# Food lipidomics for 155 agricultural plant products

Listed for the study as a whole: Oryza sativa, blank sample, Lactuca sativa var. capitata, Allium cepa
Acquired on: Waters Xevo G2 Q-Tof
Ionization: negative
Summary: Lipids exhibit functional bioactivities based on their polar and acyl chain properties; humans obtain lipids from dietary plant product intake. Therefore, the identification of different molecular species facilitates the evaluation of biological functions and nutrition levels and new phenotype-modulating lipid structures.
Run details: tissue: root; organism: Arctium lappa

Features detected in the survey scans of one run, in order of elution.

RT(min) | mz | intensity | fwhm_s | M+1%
5.18 | 952.5530 | 3.3e2 | 2 | -
5.18 | 673.4666 | 2.3e2 | 6 | -
5.18 | 750.5707 | 2.3e2 | 3 | -
5.18 | 841.5890 | 1.6e2 | 1 | -
5.19 | 195.8126 | 5.2e2 | 1 | -
5.19 | 215.9322 | 2.8e2 | 2 | -
5.19 | 793.4206 | 2.5e2 | 2 | -
5.19 | 691.4270 | 1.9e2 | 2 | -
5.19 | 139.0083 | 1.8e2 | 2 | -
5.19 | 854.5879 | 4.7e2 | 4 | -
5.19 | 826.5596 | 3.6e2 | 1 | -
5.19 | 858.6366 | 3.3e2 | 3 | -
5.19 | 769.4211 | 2.8e2 | 2 | -
5.20 | 776.5634 | 4.5e2 | 2 | -
5.20 | 940.5695 | 3.5e2 | 2 | -
5.21 | 697.4739 | 3.6e2 | 4 | -
5.21 | 824.5406 | 2.2e2 | 2 | -
5.21 | 769.5798 | 1.7e2 | 2 | -
5.21 | 652.5863 | 5.2e2 | 5 | 47
5.21 | 823.6060 | 4.8e2 | 1 | -
5.21 | 130.0418 | 2.6e2 | 2 | -
5.21 | 124.0492 | 1.7e2 | 4 | -
5.21 | 737.6214 | 1.6e2 | 1 | -
5.21 | 791.4004 | 1.5e2 | 2 | -
5.21 | 840.5730 | 3.1e2 | 5 | -
5.22 | 866.5758 | 3.6e2 | 2 | -
5.22 | 855.5821 | 3.2e2 | 3 | -
5.22 | 954.5146 | 2.9e2 | 2 | -
5.22 | 137.0091 | 2.1e2 | 2 | -
5.22 | 989.4899 | 1.9e2 | 3 | -
5.22 | 843.5855 | 3.1e2 | 3 | -
5.22 | 698.4753 | 1.4e2 | 4 | -
5.23 | 199.8043 | 4.9e2 | 4 | -
5.23 | 987.5573 | 2.0e2 | 4 | -
5.23 | 136.0513 | 1.8e2 | 4 | -
5.23 | 670.4426 | 2.9e2 | 1 | -
5.23 | 142.8843 | 2.2e2 | 6 | -
5.23 | 1000.5808 | 1.4e2 | 2 | -
5.23 | 932.6705 | 2.9e2 | 2 | -
5.23 | 670.4583 | 2.7e2 | 3 | -
5.23 | 769.5869 | 2.5e2 | 2 | -
5.24 | 951.5217 | 2.4e2 | 1 | -
5.24 | 148.0479 | 2.0e2 | 3 | -
5.24 | 485.2841 | 1.8e2 | 4 | -
5.24 | 976.5513 | 1.7e2 | 1 | -
5.24 | 955.5305 | 4.1e2 | 4 | -
5.24 | 134.0334 | 2.8e2 | 3 | -
5.24 | 954.5321 | 2.7e2 | 2 | -
5.24 | 100.9337 | 1.8e2 | 2 | -
5.25 | 696.4526 | 3.0e2 | 2 | -
5.25 | 800.5366 | 2.3e2 | 3 | -
5.25 | 127.0503 | 2.0e2 | 2 | -
5.25 | 972.6921 | 1.6e2 | 2 | -
5.25 | 928.6891 | 3.8e2 | 2 | -
5.25 | 797.5863 | 3.0e2 | 3 | -
5.26 | 833.5011 | 2.1e2 | 3 | -
5.26 | 926.7000 | 4.5e2 | 3 | -
5.26 | 904.6636 | 4.0e2 | 6 | -
5.26 | 967.6439 | 2.7e2 | 2 | -
5.26 | 1024.5254 | 3.8e2 | 2 | -
5.26 | 891.6981 | 2.9e2 | 1 | -
5.26 | 870.6040 | 2.1e2 | 4 | -
5.27 | 902.6786 | 2.8e2 | 2 | -
5.27 | 918.6983 | 1.8e2 | 3 | -
5.27 | 770.5637 | 1.5e2 | 3 | -
5.28 | 795.5976 | 5.5e2 | 2 | -
5.28 | 1002.6394 | 2.4e2 | 3 | -
5.28 | 1023.5105 | 2.3e2 | 2 | -
5.28 | 908.6742 | 4.2e2 | 3 | -
5.28 | 802.5643 | 3.3e2 | 2 | -
5.28 | 929.6782 | 2.4e2 | 3 | 74
5.29 | 826.5516 | 3.5e2 | 7 | -
5.29 | 1022.5044 | 3.2e2 | 2 | -
5.29 | 320.7166 | 3.0e2 | 1 | -
5.29 | 966.6428 | 2.9e2 | 2 | -
5.29 | 784.5782 | 2.9e2 | 2 | -
5.29 | 946.6330 | 1.9e2 | 2 | -
5.30 | 927.6812 | 4.0e2 | 2 | -
5.30 | 843.5945 | 2.9e2 | 3 | -
5.30 | 824.6064 | 1.6e2 | 2 | -
5.30 | 1071.7086 | 5.5e2 | 2 | 49
5.30 | 999.7192 | 5.1e2 | 1 | -
5.30 | 123.0558 | 2.5e2 | 6 | -
5.31 | 137.0103 | 2.2e2 | 2 | -
5.31 | 812.6159 | 2.5e2 | 2 | -
5.31 | 127.0497 | 2.0e2 | 3 | -
5.31 | 854.5906 | 4.4e2 | 2 | -
5.31 | 137.0296 | 3.1e2 | 1 | -
5.31 | 697.4855 | 3.0e2 | 1 | -
5.31 | 142.8823 | 2.8e2 | 1 | -
5.31 | 932.6760 | 2.3e2 | 1 | -
5.32 | 914.6836 | 2.4e2 | 2 | -
5.32 | 882.6173 | 3.5e2 | 4 | -
5.32 | 106.0419 | 2.7e2 | 1 | -
5.33 | 199.8024 | 1.6e2 | 2 | -
5.33 | 769.4312 | 1.5e2 | 3 | -
5.33 | 320.7119 | 2.6e2 | 5 | -
5.34 | 697.4721 | 3.6e2 | 5 | 62
5.34 | 691.4233 | 2.7e2 | 5 | -
5.34 | 828.5546 | 1.8e2 | 2 | -
